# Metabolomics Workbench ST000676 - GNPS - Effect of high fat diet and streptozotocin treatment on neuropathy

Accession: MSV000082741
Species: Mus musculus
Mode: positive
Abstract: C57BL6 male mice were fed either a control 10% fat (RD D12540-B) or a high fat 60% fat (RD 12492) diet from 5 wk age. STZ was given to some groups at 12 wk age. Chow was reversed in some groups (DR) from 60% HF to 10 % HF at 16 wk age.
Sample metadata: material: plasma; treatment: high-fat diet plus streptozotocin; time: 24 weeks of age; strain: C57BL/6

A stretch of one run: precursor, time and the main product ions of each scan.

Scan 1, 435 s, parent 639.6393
very strong (above 70% of base peak) | 639.638
strong (30-70%) | 622.313
medium (10-30%) | 88.114; 534.526; 552.534
weak (below 10%) | 71.089; 264.264; 264.274; 282.285; 283.273; 284.263; 430.388; 509.189; 510.199; 510.293; 516.521; 534.550; 566.234; 566.280; 566.367; 604.533; 621.604; 622.264; 622.411

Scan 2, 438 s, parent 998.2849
very strong (above 70% of base peak) | 998.293
medium (10-30%) | 355.069; 371.101; 429.090; 445.122; 579.534; 720.554
weak (below 10%) | 207.038; 223.064; 266.994; 281.052; 297.077; 341.019; 415.045; 503.111; 503.141; 519.135; 519.152; 593.154; 725.179; 741.202; 751.526; 810.604; 834.639; 921.599; 940.633; 947.226; 963.228; 963.260; 963.318; 995.134

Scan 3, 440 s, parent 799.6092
very strong (above 70% of base peak) | 788.617
strong (30-70%) | 184.073
medium (10-30%) | 751.526; 789.622
weak (below 10%) | 185.076; 392.285; 627.537; 720.568; 764.519; 765.515; 781.658; 786.654; 790.627

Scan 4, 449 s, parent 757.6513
very strong (above 70% of base peak) | 739.629
strong (30-70%) | 577.579
medium (10-30%) | 264.267; 616.580
weak (below 10%) | 184.073; 236.237; 237.239; 252.268; 265.272; 547.572; 559.562; 561.572; 576.565; 576.593; 595.593; 738.609

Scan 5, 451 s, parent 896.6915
very strong (above 70% of base peak) | 838.636
weak (below 10%) | 184.071; 836.614

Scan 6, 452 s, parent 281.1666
very strong (above 70% of base peak) | 150.026; 151.028
strong (30-70%) | 149.023
medium (10-30%) | 207.090; 281.165
weak (below 10%) | 121.028; 122.031; 123.032; 205.084; 206.088

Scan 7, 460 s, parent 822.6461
very strong (above 70% of base peak) | 822.643
medium (10-30%) | 184.072; 809.653
weak (below 10%) | 626.583; 639.585; 652.603; 750.578; 763.574; 776.603; 810.649

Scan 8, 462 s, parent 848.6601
very strong (above 70% of base peak) | 790.638; 848.662
medium (10-30%) | 184.073
weak (below 10%) | 789.674

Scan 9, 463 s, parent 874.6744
very strong (above 70% of base peak) | 816.657; 874.680
strong (30-70%) | 787.669
medium (10-30%) | 184.073
weak (below 10%) | 815.699

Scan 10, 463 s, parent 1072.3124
very strong (above 70% of base peak) | 1072.313
medium (10-30%) | 355.070; 371.099
weak (below 10%) | 221.089; 223.062; 266.994; 281.048; 341.020; 415.023; 429.087; 445.121; 503.105; 503.131; 519.138; 577.131; 664.483; 667.162; 681.490; 799.201; 809.642; 810.647; 810.685; 836.680; 1037.204; 1037.281; 1068.879

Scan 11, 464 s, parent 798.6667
very strong (above 70% of base peak) | 787.668
strong (30-70%) | 184.073
medium (10-30%) | 626.583; 750.577
weak (below 10%) | 250.263; 391.281; 502.335; 600.624; 617.605; 618.624; 627.555; 657.576; 750.625; 751.542; 769.636; 780.663; 785.133; 788.674; 791.654

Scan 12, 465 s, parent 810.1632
very strong (above 70% of base peak) | 750.580; 751.584
strong (30-70%) | 626.587; 627.588
medium (10-30%) | 184.073; 810.152
weak (below 10%) | 808.063

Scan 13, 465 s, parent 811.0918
very strong (above 70% of base peak) | 751.584
strong (30-70%) | 627.588
medium (10-30%) | 184.073; 626.588; 750.577; 752.587
weak (below 10%) | 146.979; 587.612; 628.593; 749.204; 749.510; 753.595; 808.110

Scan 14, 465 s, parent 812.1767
very strong (above 70% of base peak) | 184.072; 787.674; 788.677; 809.651; 810.662
strong (30-70%) | 752.586; 753.547; 812.172
medium (10-30%) | 607.568; 626.585; 627.585; 628.587; 629.538; 750.585; 753.587; 776.590; 777.598
weak (below 10%) | 146.982; 185.076; 629.517; 629.563; 629.595; 652.608; 653.613; 751.545; 751.579; 751.604; 810.059

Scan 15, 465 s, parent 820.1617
very strong (above 70% of base peak) | 820.150
weak (below 10%) | 184.071; 185.078; 264.270; 586.607; 587.611; 604.590; 604.613; 605.633; 613.618; 630.621; 631.641; 636.649; 640.624; 640.650; 665.621; 732.590; 760.589; 760.627; 761.582; 761.609; 761.626; 762.601; 790.616; 792.561; 793.587; 803.686; 810.632; 813.667; 817.586; 818.016

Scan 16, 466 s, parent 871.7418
very strong (above 70% of base peak) | 813.689
medium (10-30%) | 184.072; 871.743
weak (below 10%) | 811.663

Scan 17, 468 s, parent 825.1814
very strong (above 70% of base peak) | 184.072
weak (below 10%) | 185.075; 766.562; 809.649; 810.657; 811.662; 813.683; 814.694

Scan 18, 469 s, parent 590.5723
very strong (above 70% of base peak) | 590.566
medium (10-30%) | 195.123
weak (below 10%) | 133.084; 133.094; 165.088; 177.110; 177.123; 247.215; 251.261; 291.236; 377.334; 447.248; 573.396; 573.423

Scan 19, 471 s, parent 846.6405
very strong (above 70% of base peak) | 846.643
medium (10-30%) | 787.566; 788.641
weak (below 10%) | 184.072; 185.074; 641.595; 663.569; 759.575; 786.524; 787.658

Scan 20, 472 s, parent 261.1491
very strong (above 70% of base peak) | 98.975; 160.006
medium (10-30%) | 98.985; 140.003; 158.998; 160.030; 164.951; 201.055
weak (below 10%) | 59.059; 160.037

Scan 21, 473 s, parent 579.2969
very strong (above 70% of base peak) | 301.141
medium (10-30%) | 579.296

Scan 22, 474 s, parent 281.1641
very strong (above 70% of base peak) | 150.026; 151.027
strong (30-70%) | 149.022
medium (10-30%) | 207.090; 281.165
weak (below 10%) | 93.033; 121.027; 122.031; 205.085; 206.089; 263.177

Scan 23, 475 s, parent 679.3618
very strong (above 70% of base peak) | 679.372
medium (10-30%) | 581.535
weak (below 10%) | 59.062; 289.144; 292.250; 369.341; 369.363; 413.261; 619.168; 619.211; 662.501; 663.458; 663.471

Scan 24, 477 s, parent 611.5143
very strong (above 70% of base peak) | 611.519
medium (10-30%) | 59.062
weak (below 10%) | 165.126; 281.055; 355.080; 356.063; 356.093; 369.358; 370.369; 562.550; 594.559

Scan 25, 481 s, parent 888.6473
very strong (above 70% of base peak) | 888.651
strong (30-70%) | 801.689
medium (10-30%) | 806.652
weak (below 10%) | 184.071; 683.622; 705.572; 705.596; 764.593; 823.690; 826.921; 828.643; 829.564; 829.591; 829.635; 830.656; 830.681

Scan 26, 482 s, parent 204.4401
very strong (above 70% of base peak) | 149.022; 169.084; 169.968
strong (30-70%) | 123.083; 127.954; 186.997; 187.091
medium (10-30%) | 84.000; 102.965; 103.956; 123.073; 130.068; 151.075; 162.964; 187.137
weak (below 10%) | 62.926; 67.052; 79.060; 95.092; 175.122

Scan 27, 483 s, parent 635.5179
very strong (above 70% of base peak) | 635.515
medium (10-30%) | 428.363; 487.418; 488.424
weak (below 10%) | 59.062; 165.088; 165.096; 177.080; 203.100; 263.160; 427.352; 431.358; 445.361; 445.379; 473.403; 489.405; 503.408; 503.426; 545.466; 545.509; 546.474; 616.571; 618.435

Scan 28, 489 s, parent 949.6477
very strong (above 70% of base peak) | 949.648
medium (10-30%) | 219.173; 876.554; 932.616
weak (below 10%) | 199.073; 255.137; 311.200; 367.275; 559.514; 658.374; 658.404; 671.550; 671.585; 714.440; 764.422; 764.458; 820.489; 820.534; 837.698; 837.720; 838.678; 876.729; 889.598; 889.650

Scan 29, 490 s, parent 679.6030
very strong (above 70% of base peak) | 59.062
medium (10-30%) | 602.585; 603.601; 619.194
weak (below 10%) | 369.341; 369.358; 581.530; 620.625; 621.594; 663.460

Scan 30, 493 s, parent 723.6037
very strong (above 70% of base peak) | 723.597
strong (30-70%) | 663.457
medium (10-30%) | 59.062
weak (below 10%) | 369.339; 370.352; 551.306; 580.531; 607.381; 607.415; 608.567; 622.610; 663.505; 664.478; 706.503; 721.181

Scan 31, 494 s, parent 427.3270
very strong (above 70% of base peak) | 427.327
medium (10-30%) | 185.121; 418.318
weak (below 10%) | 57.070; 62.983; 86.093; 105.029; 121.102; 139.106; 149.012; 149.020; 162.949; 165.092; 222.018; 262.973; 264.258; 264.287; 295.204; 307.263; 315.254; 341.136; 344.986; 383.167; 383.199

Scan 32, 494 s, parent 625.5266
very strong (above 70% of base peak) | 257.117
strong (30-70%) | 59.061
medium (10-30%) | 221.081; 222.085; 282.043; 296.104; 607.605

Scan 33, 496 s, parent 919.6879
very strong (above 70% of base peak) | 837.687; 919.690
medium (10-30%) | 778.615
weak (below 10%) | 641.483; 641.631; 654.613; 859.639

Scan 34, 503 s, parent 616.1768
very strong (above 70% of base peak) | 616.178
medium (10-30%) | 557.165
weak (below 10%) | 262.252; 498.157; 581.538; 598.612; 599.465

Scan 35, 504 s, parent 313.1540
very strong (above 70% of base peak) | 91.054; 149.022
strong (30-70%) | 205.083
medium (10-30%) | 313.154
weak (below 10%) | 57.076; 65.036; 65.043; 81.069; 157.101; 165.131; 170.038; 170.121; 212.141; 226.995; 229.157; 239.070; 239.099; 245.234; 253.155; 257.244; 269.042; 281.247; 295.262; 296.133; 296.189

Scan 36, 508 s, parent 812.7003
very strong (above 70% of base peak) | 794.693
strong (30-70%) | 632.638; 812.700
medium (10-30%) | 264.269; 614.627
weak (below 10%) | 184.073; 252.268; 282.279; 602.627; 616.640; 650.647; 671.637

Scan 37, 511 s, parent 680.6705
very strong (above 70% of base peak) | 680.668
medium (10-30%) | 59.062; 663.456
weak (below 10%) | 264.269; 369.354; 439.202; 495.267; 551.329; 604.604; 607.391; 622.620; 662.646; 678.508

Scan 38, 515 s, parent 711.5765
very strong (above 70% of base peak) | 711.584
medium (10-30%) | 343.242; 369.353
weak (below 10%) | 88.111; 243.208; 257.226; 259.248; 325.231; 342.256; 381.357; 606.625; 624.616; 629.535; 667.595; 693.549; 709.274

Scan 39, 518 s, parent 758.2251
very strong (above 70% of base peak) | 758.227
medium (10-30%) | 281.051; 503.109
weak (below 10%) | 147.067; 184.072; 207.033; 221.083; 267.000; 295.104; 326.967; 341.018; 355.070; 415.037; 429.089; 755.797

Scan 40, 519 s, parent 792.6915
very strong (above 70% of base peak) | 792.685
medium (10-30%) | 88.113
weak (below 10%) | 184.075; 310.312; 369.349; 385.274; 491.374; 493.392; 519.422; 577.521; 603.524; 603.543; 607.563; 641.559; 651.539; 732.448; 757.633; 774.546; 775.540; 775.626
